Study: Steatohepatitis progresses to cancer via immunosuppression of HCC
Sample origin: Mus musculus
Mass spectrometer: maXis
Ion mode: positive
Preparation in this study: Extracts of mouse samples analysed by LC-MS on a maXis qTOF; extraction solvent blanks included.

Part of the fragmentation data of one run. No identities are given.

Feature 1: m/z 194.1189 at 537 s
m_z = np.array([194.121, 179.024, 175.095, 175.074, 149.013, 148.088, 143.973, 135.046, 127.981, 125.961])
I = np.array([999, 79, 76, 79, 93, 76, 83, 294, 116, 79])

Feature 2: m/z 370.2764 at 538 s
m_z = np.array([370.278, 368.365, 337.259, 337.202, 324.251, 263.246, 245.228, 175.039, 123.113, 97.065])
I = np.array([999, 172, 140, 266, 101, 108, 104, 133, 93, 115])

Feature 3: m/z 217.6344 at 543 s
m_z = np.array([206.127, 197.120, 196.105, 193.172, 167.023, 149.012, 135.117, 131.003, 109.099, 97.068])
I = np.array([898, 999, 119, 92, 473, 573, 97, 479, 218, 94])

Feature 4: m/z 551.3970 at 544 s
m_z = np.array([551.396, 548.401, 375.265, 374.763, 374.260, 337.204, 243.141, 197.123, 149.015, 147.123])
I = np.array([110, 60, 76, 419, 999, 203, 99, 126, 55, 54])

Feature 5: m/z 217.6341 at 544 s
m_z = np.array([216.096, 215.134, 206.125, 197.120, 167.025, 149.013, 148.983, 131.002, 95.083, 81.067])
I = np.array([146, 128, 766, 886, 146, 999, 120, 736, 116, 124])

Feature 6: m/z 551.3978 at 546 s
m_z = np.array([375.266, 374.760, 374.259, 338.208, 337.207, 319.196, 243.140, 206.125, 197.116, 149.012])
I = np.array([65, 332, 999, 55, 233, 69, 57, 74, 87, 61])

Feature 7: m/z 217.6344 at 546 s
m_z = np.array([216.130, 215.137, 206.127, 197.121, 169.026, 167.023, 149.012, 131.001, 99.078, 81.069])
I = np.array([55, 66, 999, 811, 49, 264, 280, 175, 48, 86])

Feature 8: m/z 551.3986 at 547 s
m_z = np.array([375.263, 374.764, 374.260, 337.203, 319.193, 243.145, 206.124, 197.122, 133.099, 131.001])
I = np.array([109, 481, 999, 181, 48, 158, 50, 113, 47, 73])

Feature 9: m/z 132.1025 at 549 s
m_z = np.array([132.102, 113.963, 87.097, 86.095])
I = np.array([999, 36, 104, 850])

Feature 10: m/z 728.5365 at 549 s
m_z = np.array([552.404, 551.898, 551.398, 378.271, 377.268, 375.264, 374.762, 374.261, 337.207, 131.003])
I = np.array([37, 117, 150, 202, 999, 54, 152, 348, 81, 36])

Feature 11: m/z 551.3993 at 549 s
m_z = np.array([551.404, 375.263, 374.762, 374.260, 337.205, 319.193, 206.127, 197.123, 149.011, 131.005])
I = np.array([76, 64, 460, 999, 188, 82, 100, 82, 51, 48])

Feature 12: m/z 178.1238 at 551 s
m_z = np.array([178.121, 167.021, 149.017, 138.105, 137.078, 131.000, 119.055, 100.992])
I = np.array([999, 50, 151, 93, 112, 112, 93, 81])

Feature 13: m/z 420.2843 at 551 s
m_z = np.array([375.265, 374.761, 374.263, 337.212, 209.125, 206.126, 197.120, 167.023, 131.006, 86.094])
I = np.array([154, 318, 999, 370, 100, 228, 127, 140, 171, 118])

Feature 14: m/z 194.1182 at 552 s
m_z = np.array([194.120, 175.148, 150.012, 137.064, 135.040, 131.952])
I = np.array([999, 80, 121, 38, 277, 69])

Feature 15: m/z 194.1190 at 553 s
m_z = np.array([194.120, 176.096, 167.024, 163.058, 137.108, 137.090, 136.051, 135.043])
I = np.array([999, 54, 59, 54, 52, 38, 52, 140])

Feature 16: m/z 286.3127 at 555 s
m_z = np.array([286.311, 244.116, 243.151, 227.140, 220.028, 211.206, 199.091, 187.020, 166.096, 85.099])
I = np.array([999, 82, 109, 79, 112, 71, 127, 86, 94, 127])

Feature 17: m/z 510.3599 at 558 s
m_z = np.array([510.355, 492.337, 377.273, 371.260, 370.341, 369.338, 338.343, 148.121, 147.118, 142.026])
I = np.array([999, 220, 100, 135, 171, 721, 333, 120, 111, 362])

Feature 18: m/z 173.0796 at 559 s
m_z = np.array([173.079, 155.108, 151.012, 141.954, 130.061, 97.993])
I = np.array([999, 57, 43, 60, 57, 92])

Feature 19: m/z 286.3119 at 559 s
m_z = np.array([286.313, 209.204, 197.138, 184.132, 184.081, 154.940, 126.032, 109.101, 95.078, 85.098])
I = np.array([999, 103, 62, 55, 55, 78, 55, 55, 55, 70])

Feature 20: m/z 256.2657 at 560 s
m_z = np.array([256.265, 237.143, 229.149, 228.142, 201.090, 183.015, 149.005, 111.106, 88.074])
I = np.array([999, 53, 41, 76, 94, 100, 68, 50, 65])

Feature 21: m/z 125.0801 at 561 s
m_z = np.array([104.031, 102.969, 96.045, 84.959])
I = np.array([236, 408, 269, 999])

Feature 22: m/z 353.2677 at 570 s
m_z = np.array([353.267, 351.257, 329.161, 317.691, 277.106, 267.095, 265.261, 237.112, 160.991, 139.034])
I = np.array([999, 60, 89, 103, 57, 72, 62, 60, 62, 55])

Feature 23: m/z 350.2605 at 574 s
m_z = np.array([350.258, 331.213, 313.204, 295.201, 231.884, 223.048, 153.093, 149.011, 131.000, 112.027])
I = np.array([999, 141, 119, 168, 108, 265, 94, 182, 102, 279])

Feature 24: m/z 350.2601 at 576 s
m_z = np.array([350.263, 331.286, 331.217, 329.250, 329.168, 317.208, 313.277, 239.230, 167.025, 149.009])
I = np.array([999, 385, 849, 355, 572, 343, 860, 331, 319, 313])

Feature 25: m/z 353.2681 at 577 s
m_z = np.array([353.266, 351.744, 351.228, 331.307, 329.171, 251.125, 213.849, 199.009, 184.075, 175.131])
I = np.array([999, 19, 159, 20, 19, 22, 23, 34, 18, 19])

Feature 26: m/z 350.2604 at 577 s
m_z = np.array([333.297, 332.296, 332.222, 331.282, 331.214, 313.245, 313.203, 264.265, 149.011, 131.089])
I = np.array([391, 345, 293, 293, 999, 300, 338, 368, 345, 383])

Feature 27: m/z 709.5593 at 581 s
m_z = np.array([538.515, 381.288, 380.289, 379.284, 355.276, 354.272, 353.267, 184.075])
I = np.array([34, 44, 136, 883, 34, 158, 999, 76])

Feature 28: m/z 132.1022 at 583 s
m_z = np.array([132.102, 87.100, 86.095])
I = np.array([739, 112, 999])

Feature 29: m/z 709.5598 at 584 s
m_z = np.array([380.285, 379.283, 376.270, 354.270, 353.268, 184.075])
I = np.array([170, 826, 33, 172, 999, 86])

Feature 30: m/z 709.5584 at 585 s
m_z = np.array([706.591, 554.423, 538.525, 380.287, 379.282, 354.268, 353.267, 186.078, 185.078, 184.075])
I = np.array([42, 46, 79, 216, 868, 229, 999, 44, 48, 97])

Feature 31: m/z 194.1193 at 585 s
m_z = np.array([194.120, 190.108, 172.037, 166.073, 148.065, 135.115, 135.045, 134.881, 124.094, 117.036])
I = np.array([999, 70, 70, 112, 115, 64, 301, 93, 61, 106])

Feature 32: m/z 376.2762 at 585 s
m_z = np.array([376.272, 372.915, 339.288, 339.225, 266.255, 265.251, 223.051, 198.137, 121.035, 112.028])
I = np.array([999, 64, 122, 213, 85, 146, 212, 52, 59, 252])

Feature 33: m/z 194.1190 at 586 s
m_z = np.array([194.121, 185.051, 183.996, 176.062, 169.984, 137.055, 135.044, 118.960, 85.074])
I = np.array([999, 80, 40, 72, 94, 69, 289, 69, 72])

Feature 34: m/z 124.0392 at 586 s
m_z = np.array([124.039, 97.028])
I = np.array([999, 41])

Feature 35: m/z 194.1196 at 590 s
m_z = np.array([194.120, 137.050, 135.046, 120.056, 89.060])
I = np.array([999, 90, 324, 117, 94])

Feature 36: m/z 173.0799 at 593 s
m_z = np.array([173.078, 138.970, 133.930, 130.931, 130.063, 116.062, 110.042])
I = np.array([999, 117, 77, 85, 234, 95, 140])

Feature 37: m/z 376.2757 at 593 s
m_z = np.array([376.276, 358.317, 357.300, 357.229, 339.289, 339.218, 284.267, 265.254, 247.240, 149.136])
I = np.array([999, 32, 158, 28, 97, 37, 33, 201, 46, 32])

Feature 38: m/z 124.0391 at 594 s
m_z = np.array([124.039, 91.027])
I = np.array([999, 43])

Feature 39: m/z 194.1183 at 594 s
m_z = np.array([194.121, 152.122, 151.100, 136.050, 135.045, 125.102, 97.112])
I = np.array([999, 49, 40, 152, 273, 72, 58])

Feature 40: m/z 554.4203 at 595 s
m_z = np.array([554.427, 377.778, 377.276, 376.775, 376.273, 340.223, 339.286, 339.223, 321.216, 244.149])
I = np.array([268, 76, 150, 389, 999, 79, 85, 387, 118, 133])

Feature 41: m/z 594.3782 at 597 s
m_z = np.array([594.373, 592.434, 576.364, 410.374, 409.367, 184.074, 155.011, 125.003, 106.049, 104.107])
I = np.array([571, 866, 208, 169, 999, 759, 165, 129, 253, 262])

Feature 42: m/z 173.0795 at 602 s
m_z = np.array([173.079, 130.066])
I = np.array([999, 94])

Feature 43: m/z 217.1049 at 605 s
m_z = np.array([217.104, 199.088, 176.951, 151.945, 149.015, 133.927, 125.034, 89.054])
I = np.array([999, 94, 77, 99, 73, 120, 107, 73])

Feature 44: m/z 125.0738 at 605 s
m_z = np.array([84.043])
I = np.array([999])

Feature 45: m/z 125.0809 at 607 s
m_z = np.array([121.119, 115.966, 115.029, 84.957, 84.082])
I = np.array([999, 627, 697, 627, 743])

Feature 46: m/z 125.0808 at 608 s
m_z = np.array([116.961, 107.061, 84.960])
I = np.array([519, 423, 999])

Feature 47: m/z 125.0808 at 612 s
m_z = np.array([118.967, 117.958, 115.965])
I = np.array([441, 372, 999])

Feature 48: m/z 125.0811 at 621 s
m_z = np.array([125.085, 116.972, 115.965, 84.953, 80.047])
I = np.array([999, 209, 89, 99, 303])

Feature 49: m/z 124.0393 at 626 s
m_z = np.array([124.040, 107.059])
I = np.array([999, 28])

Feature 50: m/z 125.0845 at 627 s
m_z = np.array([84.042])
I = np.array([999])

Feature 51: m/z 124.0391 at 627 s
m_z = np.array([124.088, 124.038, 123.117, 123.091, 123.059])
I = np.array([551, 999, 24, 75, 82])

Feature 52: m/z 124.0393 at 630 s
m_z = np.array([124.040, 84.956])
I = np.array([999, 29])

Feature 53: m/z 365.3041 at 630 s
m_z = np.array([365.302, 363.289, 363.166, 339.223, 289.158, 271.925, 266.019, 247.140, 225.220, 135.116])
I = np.array([999, 544, 52, 101, 47, 53, 51, 32, 37, 32])

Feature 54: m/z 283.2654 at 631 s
m_z = np.array([267.141, 265.260, 238.157, 177.160, 171.148, 154.046, 153.123, 125.094, 85.104, 83.083])
I = np.array([419, 526, 472, 904, 419, 419, 783, 419, 432, 999])

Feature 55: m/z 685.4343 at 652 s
m_z = np.array([685.434, 683.494, 682.553, 680.148, 679.485, 553.894, 310.059, 288.903, 183.047, 87.045])
I = np.array([999, 97, 99, 95, 85, 80, 141, 93, 97, 80])

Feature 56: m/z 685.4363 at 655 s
m_z = np.array([685.436, 683.559, 682.531, 681.556, 515.453, 389.256, 319.231, 313.277, 271.175, 267.183])
I = np.array([999, 77, 69, 81, 56, 71, 61, 126, 103, 63])

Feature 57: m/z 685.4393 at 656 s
m_z = np.array([685.436, 683.579, 682.541, 682.450, 665.468, 470.201, 343.251, 313.279, 307.164, 140.068])
I = np.array([999, 91, 53, 53, 95, 55, 53, 88, 58, 74])

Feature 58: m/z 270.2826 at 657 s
m_z = np.array([270.282, 248.158, 229.106, 190.038, 176.908, 159.004, 128.054])
I = np.array([999, 172, 71, 75, 67, 131, 97])

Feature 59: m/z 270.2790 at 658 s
m_z = np.array([270.283, 255.158, 243.925, 210.970, 186.126, 175.115, 101.059])
I = np.array([999, 87, 129, 129, 112, 83, 142])

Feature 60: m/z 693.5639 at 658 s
m_z = np.array([693.564, 690.569, 690.485, 551.492, 433.253, 408.271, 394.161, 288.005, 285.247, 184.074])
I = np.array([999, 59, 53, 55, 45, 52, 45, 40, 42, 112])

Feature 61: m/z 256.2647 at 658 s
m_z = np.array([256.265, 239.147, 237.223, 233.905, 210.108, 193.010, 177.110, 136.051, 95.085, 76.020])
I = np.array([999, 45, 45, 71, 45, 47, 47, 45, 64, 62])

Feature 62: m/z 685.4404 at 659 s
m_z = np.array([685.434, 683.590, 683.552, 662.130, 508.841, 438.784, 376.265, 313.269, 305.880, 192.171])
I = np.array([999, 67, 70, 51, 56, 52, 54, 126, 64, 64])

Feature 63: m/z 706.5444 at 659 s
m_z = np.array([706.540, 704.566, 703.581, 282.274, 184.074])
I = np.array([181, 39, 98, 55, 999])

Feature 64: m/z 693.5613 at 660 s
m_z = np.array([693.561, 691.608, 691.474, 687.489, 551.499, 531.482, 287.182, 254.936, 193.123, 184.075])
I = np.array([999, 93, 78, 63, 191, 75, 63, 63, 76, 112])

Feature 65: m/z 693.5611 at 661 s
m_z = np.array([693.566, 691.562, 691.466, 690.550, 552.499, 551.503, 539.810, 473.177, 353.267, 184.074])
I = np.array([999, 79, 90, 91, 64, 117, 52, 46, 50, 130])

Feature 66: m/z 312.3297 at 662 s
m_z = np.array([312.328, 300.126, 299.125, 283.140, 270.282, 255.230, 247.234, 231.936, 223.237, 141.094])
I = np.array([999, 105, 78, 143, 61, 122, 58, 44, 75, 88])

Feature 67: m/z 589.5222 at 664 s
m_z = np.array([589.516, 587.537, 587.507, 544.649, 477.397, 400.776, 333.712, 300.137, 299.148, 104.105])
I = np.array([999, 301, 250, 157, 157, 153, 166, 236, 204, 268])

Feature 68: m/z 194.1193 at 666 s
m_z = np.array([194.117, 190.003, 154.975, 135.045, 107.047])
I = np.array([999, 193, 101, 495, 109])

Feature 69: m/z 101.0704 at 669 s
m_z = np.array([101.069, 98.007, 84.073])
I = np.array([999, 208, 72])

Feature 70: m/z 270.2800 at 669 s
m_z = np.array([270.283, 255.259, 191.999, 186.936, 175.059])
I = np.array([999, 65, 90, 81, 37])

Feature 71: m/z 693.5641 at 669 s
m_z = np.array([693.563, 691.576, 690.566, 686.401, 601.519, 552.501, 551.509, 543.715, 353.275, 184.076])
I = np.array([999, 65, 74, 53, 48, 53, 218, 60, 46, 73])

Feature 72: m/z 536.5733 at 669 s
m_z = np.array([536.580, 469.993, 426.229, 285.299, 284.294, 283.334, 282.283, 196.110, 184.069, 142.028])
I = np.array([999, 43, 43, 85, 82, 54, 145, 40, 39, 39])

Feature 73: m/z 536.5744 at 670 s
m_z = np.array([536.577, 419.758, 359.196, 313.220, 284.296, 283.287, 282.277, 281.297, 177.076, 125.006])
I = np.array([999, 65, 52, 47, 111, 66, 55, 52, 43, 55])

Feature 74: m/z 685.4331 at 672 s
m_z = np.array([685.435, 683.553, 682.535, 665.468, 621.454, 525.374, 467.400, 233.179, 184.072, 95.089])
I = np.array([999, 46, 60, 39, 24, 26, 23, 28, 26, 21])

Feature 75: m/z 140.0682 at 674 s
m_z = np.array([140.067, 115.961, 99.079])
I = np.array([999, 47, 99])

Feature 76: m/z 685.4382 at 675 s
m_z = np.array([685.439, 683.551, 682.552, 665.462, 628.445, 552.325, 326.282, 325.274, 223.133, 184.074])
I = np.array([999, 72, 27, 42, 26, 38, 24, 29, 37, 36])

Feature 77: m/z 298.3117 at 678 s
m_z = np.array([298.308, 296.147, 239.114, 216.113, 186.010])
I = np.array([999, 49, 47, 52, 59])

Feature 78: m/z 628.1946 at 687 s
m_z = np.array([445.118, 429.091, 372.103, 371.104, 356.073, 355.073, 299.062, 285.011, 225.047, 223.066])
I = np.array([197, 187, 470, 999, 247, 785, 259, 332, 322, 470])

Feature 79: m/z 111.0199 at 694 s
m_z = np.array([109.023, 106.014, 102.881, 101.008, 100.013, 98.009, 97.009, 89.003, 88.004, 83.996])
I = np.array([193, 594, 40, 216, 279, 159, 999, 106, 763, 86])

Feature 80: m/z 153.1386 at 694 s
m_z = np.array([153.139, 126.070])
I = np.array([999, 100])

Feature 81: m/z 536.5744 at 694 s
m_z = np.array([536.577, 533.453, 533.387, 441.828, 285.299, 284.299, 282.280, 179.037, 110.054, 85.027])
I = np.array([999, 21, 37, 18, 42, 86, 21, 18, 21, 17])

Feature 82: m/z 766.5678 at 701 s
m_z = np.array([766.575, 764.531, 762.594, 628.536, 627.535, 481.281, 480.278, 184.074, 126.022, 101.071])
I = np.array([242, 214, 90, 115, 264, 106, 229, 999, 138, 152])

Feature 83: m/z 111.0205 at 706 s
m_z = np.array([111.019, 109.019, 106.015, 100.008, 97.010, 88.005, 79.995, 78.997])
I = np.array([237, 620, 426, 142, 999, 417, 180, 294])

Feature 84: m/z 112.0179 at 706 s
m_z = np.array([109.017, 107.013, 106.013, 101.010, 100.011, 98.995, 97.010, 89.001, 88.004, 80.001])
I = np.array([123, 185, 705, 233, 999, 185, 876, 410, 622, 219])

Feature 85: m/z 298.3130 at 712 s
m_z = np.array([298.310, 280.297, 256.261, 251.910, 240.133, 236.272, 217.084, 151.084, 131.061, 83.081])
I = np.array([999, 69, 83, 64, 64, 93, 69, 69, 91, 61])

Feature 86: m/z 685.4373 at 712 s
m_z = np.array([685.437, 683.560, 682.569, 681.545, 647.470, 643.282, 213.124, 184.074, 175.127, 117.089])
I = np.array([999, 58, 53, 57, 60, 49, 52, 903, 86, 66])

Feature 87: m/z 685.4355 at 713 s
m_z = np.array([685.441, 683.558, 682.557, 682.536, 679.461, 467.307, 339.299, 184.075, 117.090, 108.086])
I = np.array([852, 186, 92, 74, 74, 72, 70, 999, 73, 54])

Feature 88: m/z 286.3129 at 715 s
m_z = np.array([286.311, 281.917, 269.190, 263.892, 256.874, 251.910, 245.886, 238.862, 233.900, 203.885])
I = np.array([999, 92, 103, 192, 96, 153, 107, 100, 85, 103])

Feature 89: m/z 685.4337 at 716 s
m_z = np.array([685.433, 683.835, 683.568, 682.565, 681.550, 409.261, 282.725, 185.077, 184.074, 85.102])
I = np.array([999, 45, 94, 61, 60, 71, 45, 109, 831, 49])

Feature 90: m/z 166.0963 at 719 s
m_z = np.array([166.098, 151.132, 125.082, 124.087, 120.080, 84.082])
I = np.array([999, 107, 259, 282, 286, 72])

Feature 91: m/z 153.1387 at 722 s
m_z = np.array([153.138, 84.046])
I = np.array([999, 102])

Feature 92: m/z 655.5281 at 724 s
m_z = np.array([655.527, 653.511, 652.208, 603.552, 546.149, 315.287, 307.272, 282.284, 215.124, 173.034])
I = np.array([999, 63, 53, 34, 33, 49, 42, 43, 34, 33])

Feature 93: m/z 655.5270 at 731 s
m_z = np.array([655.526, 653.518, 652.445, 651.950, 637.604, 568.204, 473.885, 450.359, 345.249, 264.273])
I = np.array([999, 116, 58, 97, 43, 36, 37, 38, 54, 111])

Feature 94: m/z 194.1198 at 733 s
m_z = np.array([194.120, 188.962, 176.979, 162.939, 147.179, 135.044, 135.003, 107.049, 89.058])
I = np.array([999, 82, 57, 143, 70, 168, 57, 119, 98])

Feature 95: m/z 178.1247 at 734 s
m_z = np.array([178.124, 150.064, 119.050, 113.071, 102.895])
I = np.array([999, 81, 56, 63, 84])

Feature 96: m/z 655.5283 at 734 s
m_z = np.array([655.528, 653.512, 652.635, 652.184, 651.707, 573.522, 513.454, 335.215, 309.268, 123.110])
I = np.array([999, 147, 35, 48, 93, 35, 34, 42, 39, 34])

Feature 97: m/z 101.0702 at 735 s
m_z = np.array([101.070, 101.050, 100.512, 100.080])
I = np.array([999, 57, 170, 53])

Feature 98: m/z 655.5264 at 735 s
m_z = np.array([655.526, 653.504, 652.202, 651.948, 637.567, 346.247, 265.274, 185.134, 134.034, 112.122])
I = np.array([999, 164, 68, 113, 46, 62, 61, 47, 59, 46])

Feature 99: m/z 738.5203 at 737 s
m_z = np.array([735.587, 735.540, 735.483, 599.505, 598.491, 597.489, 311.257, 184.074, 135.116, 81.070])
I = np.array([87, 156, 98, 80, 380, 999, 128, 346, 90, 110])

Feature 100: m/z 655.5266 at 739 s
m_z = np.array([655.526, 653.506, 653.420, 652.675, 652.608, 652.569, 651.947, 617.549, 265.274, 186.075])
I = np.array([999, 71, 54, 48, 45, 37, 96, 49, 45, 36])

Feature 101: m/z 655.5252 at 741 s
m_z = np.array([655.526, 653.514, 652.564, 652.231, 652.192, 651.951, 648.687, 634.640, 345.238, 305.868])
I = np.array([999, 148, 38, 43, 38, 37, 41, 43, 79, 37])

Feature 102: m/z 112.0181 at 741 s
m_z = np.array([110.018, 109.018, 108.015, 106.010, 100.012, 98.006, 97.009, 89.002, 78.994, 76.932])
I = np.array([703, 265, 326, 520, 999, 347, 540, 601, 275, 285])

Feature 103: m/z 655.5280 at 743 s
m_z = np.array([655.527, 653.548, 653.503, 652.588, 652.449, 634.646, 624.131, 421.087, 346.255, 223.152])
I = np.array([999, 38, 59, 34, 55, 35, 32, 32, 44, 41])

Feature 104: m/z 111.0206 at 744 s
m_z = np.array([109.022, 107.009, 106.015, 101.009, 98.007, 97.008, 88.003, 79.997])
I = np.array([400, 135, 242, 234, 115, 999, 369, 107])

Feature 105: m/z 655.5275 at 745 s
m_z = np.array([655.527, 653.518, 652.709, 652.197, 651.943, 617.561, 314.299, 309.273, 247.835, 223.172])
I = np.array([999, 57, 32, 53, 56, 31, 41, 30, 25, 32])

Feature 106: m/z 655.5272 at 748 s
m_z = np.array([655.529, 653.504, 652.691, 652.193, 651.947, 618.565, 346.254, 269.041, 239.125, 208.115])
I = np.array([999, 110, 42, 56, 99, 38, 40, 34, 38, 38])

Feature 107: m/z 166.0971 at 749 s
m_z = np.array([166.096, 149.068, 131.047, 126.005, 125.081, 124.089, 120.083, 86.058, 84.045, 83.060])
I = np.array([999, 98, 102, 98, 231, 741, 93, 93, 98, 226])

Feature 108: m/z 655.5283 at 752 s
m_z = np.array([655.528, 653.512, 652.700, 652.594, 652.203, 373.310, 345.235, 325.218, 153.126, 117.068])
I = np.array([999, 108, 29, 46, 49, 28, 42, 26, 26, 30])

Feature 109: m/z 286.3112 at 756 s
m_z = np.array([286.311, 243.858, 238.887, 233.898, 232.868, 220.873, 211.890, 194.871, 184.850, 116.975])
I = np.array([999, 139, 180, 125, 176, 171, 116, 116, 120, 116])

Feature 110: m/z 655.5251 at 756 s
m_z = np.array([655.526, 653.513, 652.627, 652.188, 651.950, 415.403, 371.254, 266.284, 228.819, 141.094])
I = np.array([999, 93, 44, 74, 58, 34, 48, 60, 38, 35])

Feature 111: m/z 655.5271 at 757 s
m_z = np.array([655.529, 653.515, 652.447, 651.979, 651.937, 618.607, 445.046, 336.979, 242.864, 194.075])
I = np.array([999, 76, 50, 32, 74, 32, 32, 35, 42, 32])

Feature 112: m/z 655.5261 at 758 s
m_z = np.array([655.525, 653.517, 652.715, 652.435, 651.949, 651.691, 617.546, 540.293, 345.237, 254.168])
I = np.array([999, 248, 56, 61, 72, 54, 42, 57, 45, 42])

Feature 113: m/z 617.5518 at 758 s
m_z = np.array([617.547, 615.531, 615.467, 614.576, 550.562, 527.465, 333.272, 241.226, 223.131, 217.230])
I = np.array([880, 999, 106, 69, 75, 57, 85, 48, 49, 57])

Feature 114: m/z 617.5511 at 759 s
m_z = np.array([617.552, 615.529, 614.526, 596.600, 320.269, 309.281, 263.236, 245.235, 223.136, 123.117])
I = np.array([999, 906, 166, 61, 70, 67, 60, 86, 105, 60])

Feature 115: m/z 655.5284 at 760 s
m_z = np.array([655.525, 653.516, 652.446, 652.365, 652.199, 651.958, 636.629, 347.260, 305.870, 261.219])
I = np.array([999, 94, 61, 26, 70, 31, 47, 26, 25, 30])

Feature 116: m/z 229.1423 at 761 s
m_z = np.array([229.143, 202.134, 184.857, 172.075, 163.967, 145.955, 145.926, 142.988, 119.973, 76.931])
I = np.array([999, 87, 103, 78, 194, 97, 84, 94, 94, 81])

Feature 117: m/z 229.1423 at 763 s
m_z = np.array([229.144, 210.124, 200.993, 186.985, 185.879, 183.970, 173.922, 161.011, 145.957, 119.975])
I = np.array([999, 89, 204, 71, 68, 68, 77, 74, 126, 71])

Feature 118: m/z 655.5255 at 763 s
m_z = np.array([655.529, 653.517, 653.446, 651.952, 651.680, 587.409, 406.288, 297.699, 293.150, 207.214])
I = np.array([999, 144, 25, 39, 33, 24, 25, 29, 24, 32])
